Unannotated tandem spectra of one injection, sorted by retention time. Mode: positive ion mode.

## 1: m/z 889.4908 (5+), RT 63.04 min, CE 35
strong (>30%): 705.019 1013.018
medium (5-30%): 591.890 648.330 737.094 844.750 988.611 1014.399 1045.619 1050.599 1088.198 1364.257
weak (<5%): 474.570 583.111 612.818 871.378 991.555 1364.868

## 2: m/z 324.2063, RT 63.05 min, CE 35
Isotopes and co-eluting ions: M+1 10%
strong (>30%): 268.126
weak (<5%): 212.156

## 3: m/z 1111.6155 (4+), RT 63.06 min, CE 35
strong (>30%): 1518.953
medium (5-30%): 592.108 648.511 705.099 1013.135 1363.880 1364.624 1408.839 1409.843 1575.469
weak (<5%): 491.525 639.434 737.095 859.918 1050.982 1295.587 1520.059 1576.253

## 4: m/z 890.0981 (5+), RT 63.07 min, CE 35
strong (>30%): 705.116 1012.985
medium (5-30%): 648.318 649.103 673.019 737.288 793.667 1014.415 1050.692 1363.922
weak (<5%): 592.089 634.526 639.599 823.958 850.290 871.283 988.782 1015.619

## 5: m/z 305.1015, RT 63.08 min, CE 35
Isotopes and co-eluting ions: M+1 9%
strong (>30%): 203.023
weak (<5%): 287.269

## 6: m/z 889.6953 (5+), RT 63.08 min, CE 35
strong (>30%): 705.046 1012.744
medium (5-30%): 519.237 582.606 591.778 638.982 648.347 695.750 737.122 775.927 871.276 988.895 991.468 1013.848 1019.852 1050.575 1088.253 1363.876

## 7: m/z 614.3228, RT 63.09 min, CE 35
strong (>30%): 555.618 568.033 569.183 595.392 596.489 597.421 604.855
medium (5-30%): 313.264 365.324 431.916 485.453 512.914 540.932 573.510 578.798 579.937 582.891 586.793

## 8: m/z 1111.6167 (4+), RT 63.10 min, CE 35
strong (>30%): 1012.894 1518.624 1519.460
medium (5-30%): 541.536 639.497 648.452 682.831 704.823 755.667 859.598 982.875 1032.312 1035.936 1079.674 1380.931 1409.011 1486.273
weak (<5%): 686.411

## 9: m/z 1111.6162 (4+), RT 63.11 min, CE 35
strong (>30%): 705.045 1518.780 1519.472
medium (5-30%): 591.930 648.597 696.174 1013.160 1364.644 1408.776 1409.944 1486.808
weak (<5%): 569.589 583.030 639.767 737.579 810.768 1035.797 1575.046

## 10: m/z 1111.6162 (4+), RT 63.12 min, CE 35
strong (>30%): 528.363 831.544 878.409 968.034 977.307 1067.467 1082.795 1094.681 1097.468
medium (5-30%): 1081.740 1092.299 1093.517

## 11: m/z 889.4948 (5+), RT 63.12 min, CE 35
strong (>30%): 704.911 1013.002
medium (5-30%): 648.368 696.112 705.610 737.013 871.565 989.217 1007.294 1013.974 1044.996 1050.749 1364.031
weak (<5%): 591.811 592.533 639.763 649.202 988.613

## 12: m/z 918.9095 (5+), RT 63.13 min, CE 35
strong (>30%): 622.407 770.602 817.893 856.540 867.737 876.559 890.354 961.773 994.763 1044.536 1137.545 1334.513
medium (5-30%): 704.781 743.490 818.560 827.284 1193.842 1370.259

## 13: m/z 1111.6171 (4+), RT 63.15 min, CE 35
strong (>30%): 537.655 737.287 1518.604 1575.023
medium (5-30%): 563.709 648.357 697.096 705.245 859.375 899.910 1012.320 1013.362 1023.308 1067.725 1093.921 1094.663 1471.006 1519.676

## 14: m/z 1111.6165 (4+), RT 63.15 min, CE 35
strong (>30%): 1519.165
medium (5-30%): 592.219 648.410 705.163 737.145 859.726 1013.213 1051.143 1363.597 1364.419 1365.049 1408.918 1518.425 1575.650
weak (<5%): 696.002 1000.850 1012.481 1295.884

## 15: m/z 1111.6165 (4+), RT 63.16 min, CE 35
strong (>30%): 930.433
medium (5-30%): 565.513 570.384 819.417 937.813 982.244 1005.857 1053.081 1067.677 1081.967

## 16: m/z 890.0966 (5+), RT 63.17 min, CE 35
strong (>30%): 705.102 1012.973
medium (5-30%): 591.974 648.295 649.041 696.064 737.153 871.340 988.850 1007.319 1045.102 1050.516 1051.284 1364.230
weak (<5%): 535.430 696.734 794.006 1094.668

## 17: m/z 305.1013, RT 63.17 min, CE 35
strong (>30%): 203.030
weak (<5%): 287.166

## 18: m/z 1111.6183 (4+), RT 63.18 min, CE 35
strong (>30%): 574.104 1012.623 1518.561
medium (5-30%): 556.609 648.473 687.250 779.427 826.593 983.213 1041.569 1075.560 1090.042 1094.631 1095.624 1345.666 1509.852 1519.443 1575.068

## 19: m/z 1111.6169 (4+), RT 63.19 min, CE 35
strong (>30%): 716.773 960.955 1059.632 1082.001 1083.163 1433.671
medium (5-30%): 439.441 545.473 815.526 822.185 890.127 917.584 939.322 946.510 1008.871 1091.966 1270.531 1326.378

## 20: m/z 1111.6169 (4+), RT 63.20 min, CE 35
strong (>30%): 1519.109
medium (5-30%): 648.367 648.989 696.196 705.151 1013.071 1364.196 1365.053 1408.782 1518.406 1519.835 1575.586
weak (<5%): 591.839 639.687 649.696 859.567 1409.831 1576.576

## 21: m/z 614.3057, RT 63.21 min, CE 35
strong (>30%): 555.369 569.866 595.377 596.344 597.417
medium (5-30%): 241.077 401.244 447.121 462.282 466.560 481.383 504.656 529.776 539.521 553.560 570.758 598.555 604.594

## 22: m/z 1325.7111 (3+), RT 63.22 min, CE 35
strong (>30%): 1369.558 1419.121 1475.572 1617.218
medium (5-30%): 725.191 1008.370 1026.149 1127.773 1139.564 1215.383 1220.469 1238.636 1370.576 1476.341 1608.452 1618.074 1690.835
weak (<5%): 1080.354

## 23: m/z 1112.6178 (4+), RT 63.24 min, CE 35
strong (>30%): 1518.916 1519.719
medium (5-30%): 592.045 648.423 705.203 859.849 1012.961 1364.386 1365.088 1575.510
weak (<5%): 639.753 649.166 696.667 1013.778 1408.901 1409.918 1413.624 1551.693

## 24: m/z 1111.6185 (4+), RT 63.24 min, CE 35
strong (>30%): 643.681 698.646 764.320 805.477 997.552 1075.585 1084.601 1094.451 1130.534

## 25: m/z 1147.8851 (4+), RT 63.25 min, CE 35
strong (>30%): 962.213 1334.695 1335.392 1370.143 1370.980 1419.670 1420.470 1469.347
medium (5-30%): 770.710 827.251 876.716 905.137 912.246 925.994 926.621 961.573 1470.129 1525.918

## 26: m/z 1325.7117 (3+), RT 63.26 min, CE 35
strong (>30%): 1369.649 1475.855 1617.512
medium (5-30%): 1026.388 1127.573 1139.486 1215.286 1220.704 1238.630 1370.495 1418.841 1419.536 1616.670 1691.059
weak (<5%): 725.338 1121.570 1475.089 1604.166

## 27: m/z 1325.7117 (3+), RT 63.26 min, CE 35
strong (>30%): 1369.521 1419.005 1475.560 1616.898 1617.556
medium (5-30%): 725.358 1008.387 1026.594 1127.729 1215.041 1220.574 1238.426 1239.295 1476.653 1525.049 1568.554 1690.524 1691.301

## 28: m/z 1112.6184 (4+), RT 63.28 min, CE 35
strong (>30%): 705.122 1518.824 1519.638
medium (5-30%): 648.532 1012.896 1013.548 1050.852 1364.207 1364.977 1408.869 1409.881 1575.467
weak (<5%): 649.403 695.819 696.811 859.472 860.302 1295.639

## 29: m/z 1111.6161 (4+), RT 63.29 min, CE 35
strong (>30%): 441.522 593.627 997.572 1025.526 1056.965
medium (5-30%): 716.448 1093.637

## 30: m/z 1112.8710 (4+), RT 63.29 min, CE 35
strong (>30%): 1519.439
medium (5-30%): 648.576 696.349 704.908 705.610 1013.140 1050.847 1364.299 1365.004 1518.488
weak (<5%): 591.866 639.724 859.746 1013.811 1408.870 1409.844 1575.490 1576.180

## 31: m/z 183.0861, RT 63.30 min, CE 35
strong (>30%): 146.955 165.050
medium (5-30%): 128.947 141.839
weak (<5%): 69.025 99.015 110.995

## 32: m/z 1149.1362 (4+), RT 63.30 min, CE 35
strong (>30%): 926.258 1334.714 1335.524 1370.541 1419.776
medium (5-30%): 770.735 827.019 827.657 876.490 877.172 905.297 961.506 962.113 1369.895 1420.481 1469.251 1470.003 1525.987

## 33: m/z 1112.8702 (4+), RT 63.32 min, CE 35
strong (>30%): 1519.366
medium (5-30%): 648.527 696.538 705.101 706.093 860.489 1013.337 1364.359 1365.239 1408.897 1409.909 1518.628 1520.179 1575.701
weak (<5%): 592.082 639.529 649.347 1051.010

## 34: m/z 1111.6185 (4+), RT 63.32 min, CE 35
strong (>30%): 1399.115 1478.050
medium (5-30%): 697.437 1079.289 1400.975

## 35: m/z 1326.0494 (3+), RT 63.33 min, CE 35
strong (>30%): 1369.656 1475.656 1617.578
medium (5-30%): 1008.388 1026.496 1127.842 1214.796 1215.463 1238.666 1370.463 1419.187 1419.939 1462.428 1476.498 1604.019 1616.656 1690.953 1748.263

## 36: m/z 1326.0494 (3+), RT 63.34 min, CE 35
strong (>30%): 1369.316 1475.535 1617.236
medium (5-30%): 725.367 1026.497 1127.660 1214.852 1220.548 1238.601 1369.984 1419.212 1618.234 1690.730
weak (<5%): 743.280 1008.435 1121.485 1139.578 1568.935

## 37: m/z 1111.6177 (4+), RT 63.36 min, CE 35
strong (>30%): 1518.852 1519.648
medium (5-30%): 592.058 648.329 649.026 705.166 705.994 1013.328 1050.944 1364.262 1365.006 1408.859 1409.837 1576.033
weak (<5%): 583.197 696.235 859.943 1012.723

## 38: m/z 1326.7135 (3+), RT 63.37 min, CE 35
strong (>30%): 1369.995 1476.017 1617.529
medium (5-30%): 1026.363 1127.693 1215.102 1220.628 1238.598 1369.311 1419.152 1420.115 1475.287 1603.931 1616.644 1691.339
weak (<5%): 1008.156 1080.363 1568.671

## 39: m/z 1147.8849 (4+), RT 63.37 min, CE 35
strong (>30%): 961.790 1334.779 1335.583 1419.901
medium (5-30%): 771.123 827.166 876.641 905.271 912.141 926.044 926.801 962.569 1370.124 1370.763 1420.677 1469.231 1469.958 1525.890

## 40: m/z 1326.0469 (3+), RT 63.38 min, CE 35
strong (>30%): 1369.481 1418.835 1475.427 1616.965
medium (5-30%): 594.314 1006.401 1008.410 1026.596 1127.480 1202.618 1214.579 1220.511 1238.511 1525.034 1608.250 1617.905 1690.634 1748.266

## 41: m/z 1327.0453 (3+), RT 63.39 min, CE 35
strong (>30%): 1369.685 1370.481 1419.257 1420.003 1475.778 1476.559 1604.127 1617.354 1618.095
medium (5-30%): 1026.499 1127.906 1139.575 1215.034 1215.827 1238.626 1462.558 1568.997 1691.521

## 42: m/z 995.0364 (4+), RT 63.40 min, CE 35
strong (>30%): 859.582 908.968 913.502 1080.377 1129.746 1214.662
medium (5-30%): 620.052 774.792 802.709 946.461 973.587 1103.002 1130.358 1186.416 1215.370 1238.411 1369.284 1369.956

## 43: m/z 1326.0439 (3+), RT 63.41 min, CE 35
strong (>30%): 1369.331 1418.921 1475.420 1617.028
medium (5-30%): 725.359 743.303 990.521 1026.268 1121.586 1139.235 1214.796 1220.563 1238.680 1369.964 1525.022 1690.701 1715.244
weak (<5%): 707.347

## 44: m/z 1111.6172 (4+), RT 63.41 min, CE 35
strong (>30%): 1519.213 1520.098
medium (5-30%): 648.604 696.316 705.181 706.042 859.798 1013.489 1051.208 1364.250 1365.587 1408.864 1409.927 1576.047
weak (<5%): 592.430 649.429 1012.656 1364.886

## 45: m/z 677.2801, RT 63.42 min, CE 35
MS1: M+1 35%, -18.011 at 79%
strong (>30%): 659.427
medium (5-30%): 269.223 271.175 323.328 339.230 403.231 407.112 528.276 530.205 583.252 601.305 615.259 627.243 633.413 641.273 645.413 658.541
weak (<5%): 644.539

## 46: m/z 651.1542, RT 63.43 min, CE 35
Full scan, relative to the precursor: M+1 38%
strong (>30%): 271.089 519.146
medium (5-30%): 565.132
weak (<5%): 403.231 433.163 475.230

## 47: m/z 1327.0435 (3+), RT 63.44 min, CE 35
strong (>30%): 1369.683 1370.527 1475.872 1476.492 1617.311 1618.179
medium (5-30%): 1008.452 1026.495 1215.108 1220.583 1238.682 1405.958 1419.249 1419.984 1462.499 1475.268 1604.136 1748.830

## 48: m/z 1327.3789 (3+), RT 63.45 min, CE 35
strong (>30%): 1370.550 1476.645 1604.359 1618.078
medium (5-30%): 1026.524 1215.356 1239.664 1369.639 1406.178 1419.316 1420.215 1462.408 1463.134 1475.784 1605.147 1617.065 1619.106 1691.709

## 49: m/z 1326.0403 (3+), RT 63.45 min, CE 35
strong (>30%): 1369.362 1418.953 1475.364 1616.927
medium (5-30%): 990.481 1006.617 1008.754 1026.415 1080.176 1139.429 1202.289 1214.760 1220.757 1238.556 1524.894 1607.859 1690.470 1747.996

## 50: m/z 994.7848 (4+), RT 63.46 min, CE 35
strong (>30%): 909.164 913.472 1080.134 1080.757 1129.863 1215.019 1369.555
medium (5-30%): 743.375 774.297 802.802 859.614 932.922 1130.788 1186.178 1187.028 1215.848 1238.623 1239.633

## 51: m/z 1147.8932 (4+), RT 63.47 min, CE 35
strong (>30%): 961.604 1103.307 1197.497 1334.417 1369.927 1419.501
medium (5-30%): 696.484 705.460 763.495 764.667 770.620 783.655 876.674 939.266 1129.683 1335.090 1372.996 1609.513

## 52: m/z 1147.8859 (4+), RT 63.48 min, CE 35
strong (>30%): 876.641 961.704 1334.388 1335.159 1370.091 1419.646 1469.245
medium (5-30%): 713.982 770.751 817.928 820.105 827.120 869.652 905.233 926.082 1420.491 1525.526 1609.593

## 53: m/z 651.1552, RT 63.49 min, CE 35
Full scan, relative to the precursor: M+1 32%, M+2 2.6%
strong (>30%): 271.098 519.144
medium (5-30%): 433.165
weak (<5%): 403.172 475.258 501.244 565.175

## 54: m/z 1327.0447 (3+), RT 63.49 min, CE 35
strong (>30%): 1369.750 1370.608 1419.289 1475.812 1476.637 1604.048 1617.360 1618.256
medium (5-30%): 1008.390 1026.488 1127.866 1215.074 1220.727 1238.680 1406.118 1420.052 1462.494 1691.646

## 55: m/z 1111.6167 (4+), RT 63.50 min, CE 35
strong (>30%): 705.226 1519.226 1520.071
medium (5-30%): 592.132 648.673 649.499 706.128 1012.895 1013.616 1364.649 1365.575 1408.935 1409.935
weak (<5%): 860.354 1051.651 1410.907 1575.787 1576.592

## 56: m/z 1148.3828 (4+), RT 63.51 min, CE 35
strong (>30%): 876.378 925.971 961.668 1193.969 1334.375 1335.056 1369.810 1419.330 1478.708
medium (5-30%): 761.595 819.926 1031.223 1103.612 1110.933 1283.732 1296.901 1370.823 1582.270

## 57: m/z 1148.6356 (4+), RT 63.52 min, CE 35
strong (>30%): 961.622 1334.486 1369.898
medium (5-30%): 762.012 770.408 827.139 869.765 876.529 877.230 911.970 926.048 1335.302 1370.948 1419.361 1420.220 1469.052 1525.594 1673.517

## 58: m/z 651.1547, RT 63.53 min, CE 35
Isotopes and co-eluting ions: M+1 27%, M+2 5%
strong (>30%): 271.067 519.262
medium (5-30%): 433.135 565.179
weak (<5%): 403.104 475.165

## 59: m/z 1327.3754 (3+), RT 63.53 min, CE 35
strong (>30%): 1370.137 1419.915 1462.994 1476.300 1477.096 1617.930 1618.633
medium (5-30%): 1216.019 1220.661 1356.632 1371.007 1406.288 1462.393 1475.577 1525.980 1603.937 1604.631 1617.232

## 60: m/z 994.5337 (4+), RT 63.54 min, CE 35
strong (>30%): 859.749 909.179 913.556 1080.175 1080.852 1129.938 1186.599 1214.742 1215.456
medium (5-30%): 774.597 910.181 975.345 1130.830 1220.550 1238.578 1239.561 1369.256 1370.082

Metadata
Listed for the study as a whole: Petroselinum crispum, blank sample
Acquired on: LTQ-FT (Thermo Fisher Scientific)
Sample: organism: Petroselinum crispum; cultivar: Paramount; tissue: shoot; treatment: cultivation shelf grown
Study: LC-MS analysis of parsley
Accession: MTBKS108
